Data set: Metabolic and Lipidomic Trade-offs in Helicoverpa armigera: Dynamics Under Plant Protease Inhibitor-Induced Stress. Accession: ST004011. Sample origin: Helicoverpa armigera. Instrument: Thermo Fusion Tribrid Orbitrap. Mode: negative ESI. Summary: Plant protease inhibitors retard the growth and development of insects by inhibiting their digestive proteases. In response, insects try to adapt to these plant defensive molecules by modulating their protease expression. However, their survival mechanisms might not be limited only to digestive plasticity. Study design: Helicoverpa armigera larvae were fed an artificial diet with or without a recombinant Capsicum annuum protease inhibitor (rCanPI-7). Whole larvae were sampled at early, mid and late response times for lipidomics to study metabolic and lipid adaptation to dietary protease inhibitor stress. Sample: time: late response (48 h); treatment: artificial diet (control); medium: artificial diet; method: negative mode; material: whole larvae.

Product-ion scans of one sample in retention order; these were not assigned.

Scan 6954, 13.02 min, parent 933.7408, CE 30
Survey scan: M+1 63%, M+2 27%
strong (>30%): 148.8334 148.8213 148.8453
medium (5-30%): 87.0335 288.7576 336.8913 169.1758

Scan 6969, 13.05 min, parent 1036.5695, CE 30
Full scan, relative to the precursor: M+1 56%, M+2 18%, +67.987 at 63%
strong (>30%): 112.9855
medium (5-30%): 406.4641 406.5000 214.1326 602.4040 180.9728 724.4727 406.4322
weak (<5%): 397.9429 258.9652 306.2500 288.0371

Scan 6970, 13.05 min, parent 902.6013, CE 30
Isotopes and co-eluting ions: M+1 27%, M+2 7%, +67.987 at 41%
strong (>30%): 112.9854 148.8363 148.8270
medium (5-30%): 148.8192 148.8445 148.8531 148.8110 148.8606 652.7592 587.0475 585.0580 474.9373 184.0312

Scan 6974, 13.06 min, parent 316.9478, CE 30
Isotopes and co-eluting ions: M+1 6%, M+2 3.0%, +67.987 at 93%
strong (>30%): 112.9854

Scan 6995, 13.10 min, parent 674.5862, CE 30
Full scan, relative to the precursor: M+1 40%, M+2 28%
strong (>30%): 638.6089
medium (5-30%): 472.4968 352.3018 406.8219

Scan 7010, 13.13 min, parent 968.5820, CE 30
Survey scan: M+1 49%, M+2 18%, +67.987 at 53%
strong (>30%): 112.9855
medium (5-30%): 281.2485
weak (<5%): 333.0098 847.6116 179.1133 900.2986 319.8212 210.8448 127.0324 100.9672

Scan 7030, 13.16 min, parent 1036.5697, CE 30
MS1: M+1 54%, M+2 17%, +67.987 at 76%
strong (>30%): 112.9855
medium (5-30%): 180.9733 381.1247 462.3836 857.3032 810.7769 441.7519 898.4882 658.2758 761.8759 221.1086 504.7317 304.2979 473.3354 200.8289
weak (<5%): 96.1110

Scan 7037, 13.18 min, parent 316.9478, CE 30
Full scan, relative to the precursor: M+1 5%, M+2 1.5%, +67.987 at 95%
strong (>30%): 112.9854
weak (<5%): 173.4912

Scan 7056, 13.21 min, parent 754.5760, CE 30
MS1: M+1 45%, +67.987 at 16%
strong (>30%): 279.2330
medium (5-30%): 708.6516 492.3463
weak (<5%): 474.3369 598.0117 335.3670 715.5764 677.0726 406.9664 160.0238 152.1688 406.9331 99.9257 87.0884 190.8288 139.9156

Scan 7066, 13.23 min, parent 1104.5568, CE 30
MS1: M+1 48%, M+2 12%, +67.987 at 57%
strong (>30%): 112.9854 148.8296
medium (5-30%): 148.8383 148.8459 148.8217 148.8141 148.8534 897.4333 248.9611 490.7093 317.0367 328.8976 458.7048 180.9729 325.8577 152.1820 442.0137

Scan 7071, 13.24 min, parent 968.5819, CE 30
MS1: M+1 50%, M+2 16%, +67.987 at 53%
strong (>30%): 112.9855
medium (5-30%): 408.3639
weak (<5%): 427.0341 447.2178 80.0654 302.2168 491.8958 237.2291

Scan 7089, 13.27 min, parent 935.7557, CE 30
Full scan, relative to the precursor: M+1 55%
strong (>30%): 281.2493 282.2516 255.2330 338.3652 256.2369 216.8557 700.3171 266.7581 746.0515 234.0621 221.0173 98.9550 316.0981 242.7849 458.1201 419.8433 169.0506 77.9662

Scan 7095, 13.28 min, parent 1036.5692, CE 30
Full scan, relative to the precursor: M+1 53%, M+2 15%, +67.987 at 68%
strong (>30%): 112.9855
medium (5-30%): 180.9726 311.2273 513.5366 941.4773 79.9545 428.2507 298.7532

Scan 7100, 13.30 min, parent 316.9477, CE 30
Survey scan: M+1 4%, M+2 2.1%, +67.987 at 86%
strong (>30%): 112.9854
weak (<5%): 173.4875

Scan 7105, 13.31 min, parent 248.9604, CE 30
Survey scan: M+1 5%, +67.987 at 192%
strong (>30%): 112.9855
weak (<5%): 139.0940 79.0154

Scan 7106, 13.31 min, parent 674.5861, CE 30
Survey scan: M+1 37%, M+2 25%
strong (>30%): 638.6096 558.1761 269.2599 244.1960 100.0890 202.1476

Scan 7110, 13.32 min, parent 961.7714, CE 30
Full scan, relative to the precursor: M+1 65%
strong (>30%): 281.2479 784.2718 937.2057 653.5761 152.0655 160.0029 424.3311 77.0210 167.1055

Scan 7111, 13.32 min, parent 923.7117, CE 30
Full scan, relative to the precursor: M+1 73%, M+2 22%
strong (>30%): 348.3999 356.2090 485.0765 342.1936 117.1070 270.7173 91.0914

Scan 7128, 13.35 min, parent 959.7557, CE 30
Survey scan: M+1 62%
strong (>30%): 281.2487
medium (5-30%): 293.2131 102.9567 311.2243 409.8171 112.0086 205.7708 158.0746 130.0074 337.0570 292.8818 76.8728 128.0684

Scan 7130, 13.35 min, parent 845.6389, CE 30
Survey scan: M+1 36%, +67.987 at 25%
strong (>30%): 785.6177 168.0432 148.8292 148.8372
medium (5-30%): 148.8221 148.8447 148.8150 148.8513 279.2328 623.5857 806.1772 148.8587 148.8784 818.1862 101.9736 78.9586 230.1981 164.0696 78.0308 148.8075 210.1157 265.1083 224.2063 222.9072 94.0625

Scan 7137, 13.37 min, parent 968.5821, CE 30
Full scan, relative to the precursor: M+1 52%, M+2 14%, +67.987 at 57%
strong (>30%): 112.9855
medium (5-30%): 281.2492 408.4885 656.2609 962.9480 383.4695 766.1927 468.5482 151.1123 932.8984 393.8320 142.8244 167.0452

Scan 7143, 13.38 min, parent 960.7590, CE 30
strong (>30%): 281.2490
medium (5-30%): 282.2517 316.1724 188.0986 117.9659 878.4073 147.8953 377.3006 782.5144 266.1376 86.9320 76.0360

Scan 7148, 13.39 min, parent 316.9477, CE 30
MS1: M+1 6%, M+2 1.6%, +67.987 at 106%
strong (>30%): 112.9854
weak (<5%): 173.4890

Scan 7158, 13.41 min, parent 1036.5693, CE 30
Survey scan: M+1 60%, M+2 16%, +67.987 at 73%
strong (>30%): 112.9855
medium (5-30%): 568.4163 421.9327 538.0909

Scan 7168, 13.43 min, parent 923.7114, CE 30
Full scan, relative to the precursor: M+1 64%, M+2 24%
strong (>30%): 755.3001 480.7406 612.2967 409.2829 83.8829 115.0456

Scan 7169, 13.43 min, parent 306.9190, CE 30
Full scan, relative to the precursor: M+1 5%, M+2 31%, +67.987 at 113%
strong (>30%): 102.9567
medium (5-30%): 112.9854 173.4864
weak (<5%): 80.0727 109.3149 87.5421 187.6343 87.3831 163.5851 148.4611 133.2156 108.5878 91.1670 143.3019 102.6248

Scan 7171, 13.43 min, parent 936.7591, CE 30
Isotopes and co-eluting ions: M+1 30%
strong (>30%): 118.8377 617.0255 456.2417 499.4806 250.0762 414.0262 80.9200 197.0811 138.9144 304.7974 312.3383 180.8032 83.8916

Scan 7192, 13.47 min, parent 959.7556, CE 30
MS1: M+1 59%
strong (>30%): 281.2487 102.9566 311.2244
medium (5-30%): 241.7454 720.5780 231.2602 329.1788 585.0749 300.9610

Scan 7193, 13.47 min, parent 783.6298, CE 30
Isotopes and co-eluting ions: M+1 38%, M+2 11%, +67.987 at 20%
strong (>30%): 737.6874 279.2330 100.9335
medium (5-30%): 527.3747 449.1056 349.6966 203.9400

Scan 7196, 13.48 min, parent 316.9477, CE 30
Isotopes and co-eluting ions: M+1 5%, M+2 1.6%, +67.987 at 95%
strong (>30%): 112.9853
weak (<5%): 173.4834 173.4930
